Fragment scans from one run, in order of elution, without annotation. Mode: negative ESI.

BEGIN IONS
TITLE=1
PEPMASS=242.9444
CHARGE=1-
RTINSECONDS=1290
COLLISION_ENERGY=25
146.961 262
174.956 999
END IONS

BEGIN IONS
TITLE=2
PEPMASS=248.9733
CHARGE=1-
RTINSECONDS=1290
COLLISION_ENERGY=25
112.985 999
180.912 70
180.972 20
248.974 475
END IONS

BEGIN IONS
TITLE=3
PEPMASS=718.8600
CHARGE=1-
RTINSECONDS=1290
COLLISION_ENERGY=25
112.985 258
159.142 56
174.956 704
226.965 59
242.944 999
269.331 58
283.263 51
286.000 56
301.058 56
310.932 522
378.866 78
378.921 343
446.910 70
673.080 65
END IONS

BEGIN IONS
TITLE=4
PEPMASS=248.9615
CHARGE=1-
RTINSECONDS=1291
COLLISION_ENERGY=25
112.985 999
180.912 94
END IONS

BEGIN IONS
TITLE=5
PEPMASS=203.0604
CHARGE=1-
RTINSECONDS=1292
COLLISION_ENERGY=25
114.938 61
115.920 29
118.965 74
146.961 21
156.999 55
158.997 40
160.893 31
161.013 999
201.044 30
203.060 304
END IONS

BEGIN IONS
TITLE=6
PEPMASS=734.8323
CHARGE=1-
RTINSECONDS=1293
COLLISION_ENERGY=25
102.956 191
112.985 879
174.955 685
181.956 156
242.943 999
258.932 401
310.934 423
326.921 621
378.918 261
394.906 263
457.867 157
462.899 192
496.608 150
END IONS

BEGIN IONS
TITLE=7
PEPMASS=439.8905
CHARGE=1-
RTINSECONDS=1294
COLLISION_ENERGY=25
93.984 73
103.920 102
112.985 177
215.763 153
235.927 999
235.972 84
260.884 91
END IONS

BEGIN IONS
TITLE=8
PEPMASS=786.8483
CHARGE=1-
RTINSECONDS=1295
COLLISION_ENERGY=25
112.985 582
174.956 693
180.972 142
189.127 163
226.965 158
242.944 999
292.347 143
301.946 149
310.933 416
378.861 217
378.919 485
426.296 145
446.848 200
555.471 160
END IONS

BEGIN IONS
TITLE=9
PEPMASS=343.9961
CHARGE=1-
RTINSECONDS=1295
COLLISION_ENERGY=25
93.999 55
103.920 108
104.927 70
158.961 72
216.243 61
256.016 244
300.006 725
343.997 999
END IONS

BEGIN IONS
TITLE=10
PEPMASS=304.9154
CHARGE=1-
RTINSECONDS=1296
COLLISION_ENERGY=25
146.961 177
174.956 999
304.916 35
END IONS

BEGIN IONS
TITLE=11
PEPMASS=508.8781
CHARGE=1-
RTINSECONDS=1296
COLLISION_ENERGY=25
112.985 44
174.956 435
215.000 63
236.938 35
242.276 35
304.915 999
327.909 33
372.989 32
384.268 34
395.023 34
END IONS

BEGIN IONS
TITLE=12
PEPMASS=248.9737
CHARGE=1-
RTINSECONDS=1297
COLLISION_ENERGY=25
112.985 999
180.912 259
180.973 21
198.923 22
248.974 629
END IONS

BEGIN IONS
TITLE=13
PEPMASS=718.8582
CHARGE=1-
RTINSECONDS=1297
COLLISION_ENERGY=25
108.864 101
112.985 493
151.810 122
174.956 753
215.996 179
242.944 999
310.932 567
378.864 307
378.920 390
446.850 318
514.844 103
575.201 98
END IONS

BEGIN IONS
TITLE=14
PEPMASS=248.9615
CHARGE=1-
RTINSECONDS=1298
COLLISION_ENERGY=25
112.985 999
180.912 301
198.923 24
END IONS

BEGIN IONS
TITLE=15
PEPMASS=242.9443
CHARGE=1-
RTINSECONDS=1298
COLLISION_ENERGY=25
146.961 258
174.956 999
END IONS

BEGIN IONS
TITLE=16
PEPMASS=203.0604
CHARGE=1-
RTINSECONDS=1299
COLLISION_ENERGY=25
114.938 37
115.920 23
118.966 101
134.976 21
156.999 101
158.997 49
160.892 25
161.013 999
175.065 25
201.044 39
203.060 273
END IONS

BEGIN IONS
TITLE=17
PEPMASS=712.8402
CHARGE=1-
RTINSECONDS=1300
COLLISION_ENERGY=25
112.985 300
174.956 234
219.156 69
301.911 92
304.915 999
372.904 233
440.829 134
440.892 101
508.825 96
END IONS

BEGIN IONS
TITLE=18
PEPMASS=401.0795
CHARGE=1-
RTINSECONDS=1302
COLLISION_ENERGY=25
112.985 999
129.975 99
174.957 75
180.973 186
247.015 52
248.901 439
248.961 85
264.874 108
264.939 177
307.023 76
313.099 195
331.111 455
333.004 195
357.089 407
END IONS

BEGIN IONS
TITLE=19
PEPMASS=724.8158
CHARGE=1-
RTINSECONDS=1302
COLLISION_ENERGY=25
102.956 159
112.985 999
174.955 162
180.972 197
248.961 412
304.912 156
316.889 437
316.950 242
384.878 562
452.058 138
452.864 446
520.937 123
644.875 138
694.366 120
END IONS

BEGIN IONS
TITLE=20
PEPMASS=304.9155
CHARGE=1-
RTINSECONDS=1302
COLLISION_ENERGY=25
146.961 165
174.956 999
304.916 39
END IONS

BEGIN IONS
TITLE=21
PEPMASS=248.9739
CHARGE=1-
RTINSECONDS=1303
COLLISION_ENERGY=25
112.985 999
180.912 545
180.972 25
198.923 40
248.974 706
END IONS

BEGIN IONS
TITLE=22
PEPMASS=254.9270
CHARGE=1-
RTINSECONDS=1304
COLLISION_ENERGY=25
186.929 999
END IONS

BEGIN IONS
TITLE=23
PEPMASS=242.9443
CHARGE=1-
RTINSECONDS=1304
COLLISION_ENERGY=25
146.961 264
174.956 999
END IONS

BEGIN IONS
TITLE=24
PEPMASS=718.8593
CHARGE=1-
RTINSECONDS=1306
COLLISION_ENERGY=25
112.985 760
118.016 145
158.975 150
174.956 606
242.944 999
310.872 200
310.934 609
323.847 138
378.861 439
378.915 202
388.892 146
446.849 712
514.839 216
END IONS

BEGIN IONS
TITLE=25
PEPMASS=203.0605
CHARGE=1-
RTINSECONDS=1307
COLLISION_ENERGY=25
114.938 36
118.966 87
146.961 24
156.999 87
158.997 54
161.013 999
175.064 20
203.060 258
END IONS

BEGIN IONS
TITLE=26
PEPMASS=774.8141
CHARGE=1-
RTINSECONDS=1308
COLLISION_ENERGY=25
102.956 300
112.985 937
174.956 349
214.959 572
304.916 582
337.023 235
354.877 207
434.875 999
496.844 197
583.495 218
737.387 276
END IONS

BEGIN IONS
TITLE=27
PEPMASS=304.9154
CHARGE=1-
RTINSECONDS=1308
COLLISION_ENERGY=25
146.961 164
174.956 999
304.915 34
END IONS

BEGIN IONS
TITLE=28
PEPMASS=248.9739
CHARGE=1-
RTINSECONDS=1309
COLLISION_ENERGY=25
112.985 999
152.917 27
180.912 827
180.973 22
198.923 64
220.905 23
248.974 901
END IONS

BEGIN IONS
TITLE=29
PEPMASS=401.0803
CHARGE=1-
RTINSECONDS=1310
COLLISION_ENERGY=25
112.985 999
142.176 87
180.974 211
196.884 83
213.870 151
248.900 463
264.875 184
264.939 256
301.942 106
307.025 136
313.100 370
331.110 702
333.004 236
357.090 578
END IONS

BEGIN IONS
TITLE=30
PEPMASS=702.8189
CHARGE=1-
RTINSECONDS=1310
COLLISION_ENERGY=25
112.985 999
158.979 257
174.957 411
217.231 423
278.917 486
294.891 421
304.916 864
620.887 293
END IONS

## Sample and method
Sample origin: Homo sapiens
Mass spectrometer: ABI Sciex 6600 TripleTOF
Study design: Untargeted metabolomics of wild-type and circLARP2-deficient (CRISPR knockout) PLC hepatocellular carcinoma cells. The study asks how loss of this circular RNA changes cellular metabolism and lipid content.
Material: Cultured cells
Genotype: wild type
Strain: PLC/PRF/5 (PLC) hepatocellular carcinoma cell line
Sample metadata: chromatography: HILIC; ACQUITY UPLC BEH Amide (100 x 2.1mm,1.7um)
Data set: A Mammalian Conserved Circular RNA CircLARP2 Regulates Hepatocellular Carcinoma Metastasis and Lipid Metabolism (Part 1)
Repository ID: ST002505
